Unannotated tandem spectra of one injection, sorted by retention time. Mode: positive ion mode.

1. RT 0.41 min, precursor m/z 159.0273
81.068 394
82.065 338
85.027 450
86.996 310
101.058 999
102.092 619
105.000 464
130.069 352
133.036 915
142.096 535
159.027 915

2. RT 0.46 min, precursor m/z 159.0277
84.045 122
87.993 455
102.095 366
103.039 943
113.007 389
123.010 189
131.018 400
159.028 999

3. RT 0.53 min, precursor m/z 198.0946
82.036 48
84.045 38
94.039 44
95.049 34
95.087 61
98.985 92
105.003 73
110.032 81
110.069 32
112.999 42
119.034 146
123.094 47
137.045 999
138.050 111
139.015 37
148.962 53
170.995 41
172.036 38

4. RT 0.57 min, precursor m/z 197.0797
91.053 27
94.038 29
100.007 69
105.900 47
108.046 81
110.035 142
113.005 165
119.036 86
120.034 101
136.929 74
137.047 999
138.047 52
154.943 66
180.076 74

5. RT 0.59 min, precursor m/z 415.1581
84.045 102
84.080 25
102.056 39
110.035 35
119.034 24
120.078 39
130.052 42
137.046 999
138.048 111
159.028 43
169.983 54
172.941 35
185.961 26
282.043 21
291.071 77

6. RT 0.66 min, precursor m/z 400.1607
90.055 205
110.035 53
119.035 43
132.078 308
137.046 999
138.048 79

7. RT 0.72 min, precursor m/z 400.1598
90.055 327
104.104 22
110.034 51
127.031 34
132.077 594
133.078 41
137.046 999
138.049 37
147.064 21
148.008 24
184.074 20

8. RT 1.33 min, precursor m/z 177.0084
84.013 96
84.961 128
91.053 239
93.019 134
98.976 114
104.021 99
105.042 119
108.053 99
119.050 117
128.989 146
130.065 999
131.002 181
131.029 96
131.073 204
135.001 221
145.036 90
149.009 186
158.060 294

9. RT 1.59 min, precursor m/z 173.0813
81.073 280
84.118 201
84.960 999
85.065 140
92.011 214
100.992 107
101.058 115
102.972 95
111.984 127
119.001 173
129.997 226
130.066 156
130.963 99
131.072 136
131.085 173
137.097 136
154.943 119
158.057 156

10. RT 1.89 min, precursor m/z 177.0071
90.947 150
91.053 201
95.056 125
99.960 74
110.058 93
113.057 96
124.079 150
128.956 82
129.056 102
130.066 999
131.003 269
131.065 340
135.004 198
139.990 91
146.015 110
149.007 110
158.060 275
167.020 159

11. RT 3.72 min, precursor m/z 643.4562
81.070 28
91.055 23
95.086 22
317.210 133
318.212 40
319.225 25
346.205 20
347.222 34
349.236 999
350.239 185

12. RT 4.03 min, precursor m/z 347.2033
81.069 907
83.088 592
84.084 565
85.063 605
92.060 986
105.067 473
116.064 592
120.078 539
131.001 999
134.100 605
145.100 710
155.002 500
172.123 552
175.117 578
196.987 565
330.223 473
345.204 605
345.236 710

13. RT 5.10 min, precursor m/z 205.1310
77.005 137
85.029 999
91.054 54
105.071 79
109.073 108
117.066 137
119.067 224
126.052 112
163.111 87

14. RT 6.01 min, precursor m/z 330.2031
83.059 315
109.041 165
119.048 128
124.087 999
132.061 113
135.970 135
148.084 249
149.080 176
165.114 644
166.108 110
190.104 157
204.081 99
207.100 106
207.120 99
232.097 113
242.124 110
328.258 113
330.202 168

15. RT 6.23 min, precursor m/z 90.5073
76.497 418
85.503 360
88.004 999
88.503 174

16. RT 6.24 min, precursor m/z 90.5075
88.002 999
88.503 833

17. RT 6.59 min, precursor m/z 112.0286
75.011 86
82.979 142
84.015 755
85.999 114
86.973 88
89.003 166
90.946 276
93.021 567
97.010 999
98.007 227
98.084 91
99.009 108
100.015 69
100.942 84
100.988 69
106.014 78
107.013 82
108.958 160

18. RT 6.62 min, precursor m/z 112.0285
75.011 290
79.995 216
84.016 854
88.004 537
89.001 198
89.894 207
89.950 365
90.949 792
92.992 172
93.020 902
94.023 194
97.010 999
98.008 290
98.998 207
100.946 207
102.956 260
106.013 599
107.017 216

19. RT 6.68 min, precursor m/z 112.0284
75.009 224
79.997 142
80.012 239
82.980 118
84.015 415
88.005 351
88.952 251
89.027 176
90.948 660
93.021 999
93.998 127
94.023 124
97.009 718
98.007 327
102.944 142
102.956 130
106.017 197
107.009 239

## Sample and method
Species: Mus musculus
Mass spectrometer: maXis
Study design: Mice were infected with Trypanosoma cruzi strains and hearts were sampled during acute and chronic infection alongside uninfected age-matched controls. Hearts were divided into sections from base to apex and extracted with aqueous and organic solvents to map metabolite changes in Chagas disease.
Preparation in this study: Two-step extraction: 50% methanol then 3:1 dichloromethane:methanol. Kinetex C8 50x2.1 mm column, water and acetonitrile with 0.1% formic acid, maXis QTOF mass spectrometer.
Health: chronic Trypanosoma cruzi infection (Chagas disease)
Material: heart tissue
Dataset: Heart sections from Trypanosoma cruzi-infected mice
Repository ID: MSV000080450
